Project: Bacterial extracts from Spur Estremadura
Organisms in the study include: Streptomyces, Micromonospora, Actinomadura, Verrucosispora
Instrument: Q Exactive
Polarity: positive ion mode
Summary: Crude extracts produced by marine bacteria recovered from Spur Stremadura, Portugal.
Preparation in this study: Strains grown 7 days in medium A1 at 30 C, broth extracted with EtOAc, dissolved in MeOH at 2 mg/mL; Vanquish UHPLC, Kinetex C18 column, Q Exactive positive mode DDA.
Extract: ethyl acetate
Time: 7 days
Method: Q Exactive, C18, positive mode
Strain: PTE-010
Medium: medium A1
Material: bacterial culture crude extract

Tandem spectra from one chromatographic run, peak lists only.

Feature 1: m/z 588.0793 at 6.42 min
98.9845 [13.70]; 139.0154 [100.00]; 174.9921 [2.28]; 215.0232 [20.39]; 217.0202 [6.50]; 291.0310 [6.41]; 293.0282 [6.54]; 467.0131 [2.27]; 543.0209 [4.50]

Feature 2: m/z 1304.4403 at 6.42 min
89.0602 [34.86]; 115.0755 [2.95]; 121.0285 [2.24]; 133.0859 [12.43]; 149.0232 [100.00]; 175.0389 [2.19]; 177.1119 [2.10]; 193.0494 [79.88]; 237.0754 [26.88]; 263.0910 [3.11]; 281.1017 [29.71]; 325.1275 [2.46]; 473.1438 [12.62]; 517.1702 [3.89]; 709.2124 [3.36]

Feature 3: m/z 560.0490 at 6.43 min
98.9845 [14.16]; 139.0154 [100.00]; 215.0232 [17.97]; 217.0202 [6.10]; 291.0310 [4.93]; 293.0282 [4.65]; 519.2824 [3.37]; 543.0212 [2.27]

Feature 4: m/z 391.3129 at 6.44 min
98.9845 [6.37]; 114.0723 [24.80]; 121.0649 [2.10]; 135.0804 [3.25]; 149.0232 [3.03]; 149.0960 [21.37]; 163.1116 [16.19]; 177.1273 [6.14]; 202.1030 [2.17]; 220.1138 [14.78]; 233.1898 [84.91]; 234.1930 [3.49]; 346.2547 [100.00]; 391.3120 [3.73]

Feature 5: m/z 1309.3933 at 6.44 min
89.0601 [6.92]; 129.0525 [26.68]; 149.0233 [29.00]; 150.0265 [6.68]; 193.0496 [22.28]; 194.0528 [4.22]; 212.8414 [2.55]; 277.0676 [17.08]; 281.1014 [4.40]; 282.1063 [3.57]; 306.3440 [4.64]; 306.3722 [4.10]; 347.1096 [25.66]; 365.1204 [100.00]; 431.7357 [2.98]; 513.1326 [4.37]; 583.1807 [13.12]; 601.1885 [27.29]; 749.1880 [2.62]; 819.2398 [7.14]; 837.2556 [6.93]; 919.4850 [2.68]; 1055.3000 [4.75]; 1309.3936 [46.14]

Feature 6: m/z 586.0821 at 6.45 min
98.9845 [13.56]; 139.0154 [100.00]; 174.9921 [2.92]; 215.0232 [29.32]; 291.0310 [13.82]; 465.0161 [2.94]; 541.0238 [4.90]

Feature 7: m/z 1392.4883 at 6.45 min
89.0602 [46.39]; 115.0757 [3.64]; 133.0859 [20.50]; 147.0438 [2.29]; 149.0233 [100.00]; 175.0388 [4.24]; 177.1125 [4.37]; 193.0495 [82.03]; 237.0757 [32.01]; 263.0916 [2.92]; 281.1015 [34.20]; 325.1264 [4.13]; 473.1438 [12.70]; 517.1693 [4.04]; 709.2122 [2.94]

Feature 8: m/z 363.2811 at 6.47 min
107.0493 [2.26]; 114.0722 [33.62]; 121.0648 [4.89]; 135.0803 [6.09]; 149.0959 [25.32]; 163.1115 [14.29]; 177.1271 [9.34]; 202.1030 [2.20]; 205.1333 [3.21]; 220.1137 [16.22]; 233.1897 [100.00]; 234.1930 [4.03]; 346.2546 [98.68]

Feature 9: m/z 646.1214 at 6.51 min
98.9845 [19.31]; 139.0154 [100.00]; 174.9921 [3.66]; 197.0572 [2.93]; 215.0232 [18.88]; 217.0201 [5.96]; 273.0649 [3.50]; 291.0311 [4.90]; 293.0281 [4.95]; 349.0731 [3.24]; 351.0701 [3.37]; 601.0626 [4.24]

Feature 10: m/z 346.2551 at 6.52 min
83.0861 [2.24]; 98.9846 [42.92]; 107.0495 [3.67]; 114.0723 [33.06]; 121.0650 [10.85]; 135.0805 [29.00]; 149.0961 [19.07]; 163.1117 [9.75]; 174.9921 [9.01]; 176.9892 [4.73]; 177.1272 [7.46]; 220.1139 [15.65]; 233.1899 [100.00]; 234.1935 [4.10]; 251.0002 [2.58]; 252.9970 [4.63]; 346.2545 [35.08]

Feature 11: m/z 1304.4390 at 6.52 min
89.0602 [35.18]; 115.0756 [2.01]; 133.0860 [12.35]; 149.0233 [100.00]; 175.0391 [3.24]; 177.1126 [2.25]; 193.0496 [82.23]; 237.0756 [26.46]; 263.0923 [3.86]; 281.1018 [32.03]; 325.1275 [3.00]; 473.1443 [16.19]; 517.1696 [4.11]; 709.2107 [4.57]

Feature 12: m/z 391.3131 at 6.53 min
107.0493 [2.05]; 114.0723 [22.92]; 121.0650 [5.33]; 135.0805 [23.30]; 149.0233 [13.12]; 149.0961 [9.72]; 163.1117 [4.28]; 177.1273 [3.03]; 220.1138 [23.29]; 233.1899 [94.43]; 234.1932 [3.64]; 346.2549 [100.00]; 391.3118 [3.38]

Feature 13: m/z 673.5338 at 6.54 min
147.0804 [3.10]; 161.0959 [12.19]; 175.1116 [11.66]; 189.1272 [7.38]; 234.1295 [2.27]; 245.1897 [5.93]; 274.1606 [3.22]; 357.2582 [4.73]; 358.2548 [100.00]; 673.5324 [32.57]

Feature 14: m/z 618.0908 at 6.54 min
98.9846 [21.68]; 139.0155 [100.00]; 174.9923 [3.97]; 197.0574 [2.35]; 215.0234 [16.74]; 217.0202 [5.55]; 273.0651 [2.69]; 291.0312 [4.75]; 293.0285 [4.61]; 349.0733 [2.71]; 351.0707 [2.58]; 601.0637 [2.50]

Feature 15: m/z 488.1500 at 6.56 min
77.0159 [15.10]; 98.9846 [96.44]; 101.0965 [3.63]; 117.0911 [2.09]; 135.0572 [100.00]; 139.0155 [55.62]; 161.0964 [4.40]; 174.9921 [40.92]; 175.1123 [3.14]; 193.0989 [27.56]; 215.0233 [16.46]; 233.0337 [2.38]; 251.0000 [36.01]; 273.0655 [2.53]; 291.0315 [7.63]; 309.0424 [3.63]; 349.0727 [5.91]; 350.2693 [2.62]; 351.2717 [2.45]; 367.0836 [3.95]; 435.2907 [2.24]; 443.0918 [32.59]; 447.1773 [3.64]

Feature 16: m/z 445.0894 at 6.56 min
77.0159 [12.33]; 79.0129 [5.02]; 81.0703 [2.16]; 87.0446 [25.98]; 88.0479 [5.85]; 98.9846 [100.00]; 100.0760 [2.28]; 101.0964 [2.07]; 117.0912 [2.13]; 135.0571 [32.50]; 137.0542 [14.16]; 139.0154 [45.95]; 174.9921 [19.82]; 176.9890 [8.59]; 193.0986 [3.06]; 215.0234 [5.29]; 216.1227 [5.05]; 217.0202 [2.69]; 217.1257 [3.78]; 233.0445 [4.60]; 250.9994 [4.60]; 252.9970 [7.78]; 255.2311 [8.76]; 256.2352 [15.75]; 287.0900 [4.18]; 323.0684 [8.95]; 377.1156 [3.59]; 385.3134 [2.79]

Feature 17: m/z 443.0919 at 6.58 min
77.0159 [17.03]; 81.0704 [2.29]; 98.9846 [100.00]; 99.0809 [2.21]; 135.0571 [51.71]; 139.0154 [42.43]; 174.9921 [31.37]; 193.0991 [5.61]; 215.0234 [8.15]; 250.9999 [13.10]

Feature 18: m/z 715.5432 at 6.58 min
147.0803 [3.30]; 161.0960 [13.09]; 175.1117 [12.96]; 189.1273 [7.18]; 245.1897 [5.62]; 274.1607 [3.13]; 357.2584 [4.71]; 358.2548 [100.00]; 715.5433 [18.37]

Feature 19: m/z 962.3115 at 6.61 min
87.0446 [3.06]; 89.0602 [32.40]; 115.0755 [4.00]; 133.0860 [11.20]; 149.0233 [87.45]; 175.0390 [3.57]; 193.0495 [100.00]; 237.0755 [36.08]; 263.0915 [4.23]; 281.1017 [44.02]; 325.1286 [2.50]; 429.1160 [2.24]; 473.1421 [7.03]; 499.1541 [2.07]; 517.1685 [5.62]; 709.2083 [2.98]; 753.2324 [2.98]; 945.2708 [3.31]

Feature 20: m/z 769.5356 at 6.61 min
105.0702 [2.61]; 133.1012 [2.96]; 147.0803 [10.77]; 149.0960 [2.99]; 161.0960 [47.44]; 163.1117 [3.59]; 175.1117 [40.82]; 189.1273 [19.46]; 203.1428 [3.84]; 227.1790 [2.16]; 233.1894 [2.40]; 245.1897 [18.03]; 330.2424 [28.52]; 348.2532 [90.04]; 434.2901 [20.47]; 580.4359 [100.00]

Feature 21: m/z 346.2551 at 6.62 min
83.0861 [2.82]; 98.9845 [34.72]; 107.0495 [4.78]; 114.0723 [26.68]; 121.0649 [29.66]; 135.0804 [44.34]; 149.0960 [22.85]; 163.1116 [9.19]; 174.9920 [7.84]; 176.9889 [4.03]; 177.1274 [3.37]; 220.1138 [24.30]; 233.1898 [100.00]; 234.1933 [3.90]; 252.9969 [3.63]; 346.2546 [33.40]

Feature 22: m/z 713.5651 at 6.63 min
147.0804 [3.41]; 161.0960 [12.44]; 175.1116 [11.77]; 189.1272 [7.54]; 234.1294 [2.75]; 245.1897 [6.57]; 274.1611 [3.15]; 357.2583 [6.04]; 358.2548 [100.00]; 713.5639 [33.25]

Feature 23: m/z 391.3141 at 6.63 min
107.0494 [2.93]; 114.0723 [22.35]; 121.0649 [22.97]; 135.0804 [26.27]; 149.0233 [19.42]; 149.0960 [13.67]; 163.1114 [6.46]; 177.1274 [2.85]; 220.1137 [27.64]; 233.1898 [81.98]; 234.1933 [3.05]; 346.2547 [100.00]

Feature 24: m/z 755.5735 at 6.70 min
147.0803 [4.03]; 161.0960 [11.83]; 175.1117 [12.29]; 189.1272 [6.61]; 234.1290 [2.10]; 245.1896 [6.20]; 274.1609 [2.85]; 357.2583 [6.00]; 358.2548 [100.00]; 372.2490 [3.52]; 755.5742 [17.59]

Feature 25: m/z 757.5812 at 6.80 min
83.0860 [2.99]; 87.0447 [2.50]; 99.0808 [2.26]; 100.0760 [66.70]; 101.0965 [12.74]; 115.0758 [2.27]; 117.0912 [11.16]; 147.0803 [4.59]; 159.1383 [6.16]; 161.0960 [17.24]; 175.1114 [12.07]; 189.1266 [8.23]; 203.1427 [2.12]; 234.1293 [5.62]; 245.1907 [6.79]; 259.2053 [2.13]; 274.1612 [3.84]; 288.1757 [2.75]; 332.2574 [3.05]; 357.2568 [4.73]; 358.2547 [93.75]; 372.2491 [100.00]; 386.2653 [3.23]; 414.2607 [33.62]; 610.4810 [27.42]; 652.4904 [11.00]; 740.5425 [3.45]; 757.5901 [21.55]

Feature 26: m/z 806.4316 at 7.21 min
89.0602 [13.10]; 149.0232 [38.35]; 193.0494 [10.66]; 237.0754 [3.79]; 255.2315 [100.00]; 281.1017 [4.72]; 299.2576 [8.25]; 473.1437 [7.23]; 491.2999 [9.23]

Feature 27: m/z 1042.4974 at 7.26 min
89.0602 [11.49]; 133.0859 [2.86]; 149.0233 [33.86]; 193.0495 [20.39]; 237.0755 [6.14]; 255.2316 [100.00]; 281.1017 [7.89]; 299.2577 [5.98]; 473.1443 [8.12]; 491.3001 [14.26]; 727.3683 [3.34]

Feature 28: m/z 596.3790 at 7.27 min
81.0704 [3.05]; 83.0861 [3.03]; 89.0602 [19.91]; 95.0860 [3.70]; 97.1017 [2.32]; 109.1017 [2.10]; 121.1012 [2.24]; 135.1170 [2.09]; 149.0233 [74.07]; 193.0496 [2.22]; 237.0752 [3.24]; 255.2316 [4.91]; 281.1021 [5.51]; 281.2473 [100.00]; 325.2732 [7.90]; 367.2261 [4.56]; 411.2535 [5.36]

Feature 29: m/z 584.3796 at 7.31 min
85.1017 [4.37]; 89.0602 [38.79]; 133.0858 [14.50]; 149.0232 [49.61]; 177.1119 [4.37]; 237.0753 [2.23]; 269.2471 [100.00]; 313.2732 [8.26]; 567.4457 [2.34]

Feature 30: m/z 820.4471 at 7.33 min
89.0601 [11.30]; 149.0232 [37.84]; 193.0494 [10.74]; 237.0754 [3.50]; 269.2471 [100.00]; 281.1016 [4.72]; 313.2731 [8.15]; 473.1438 [7.10]; 505.3152 [9.20]
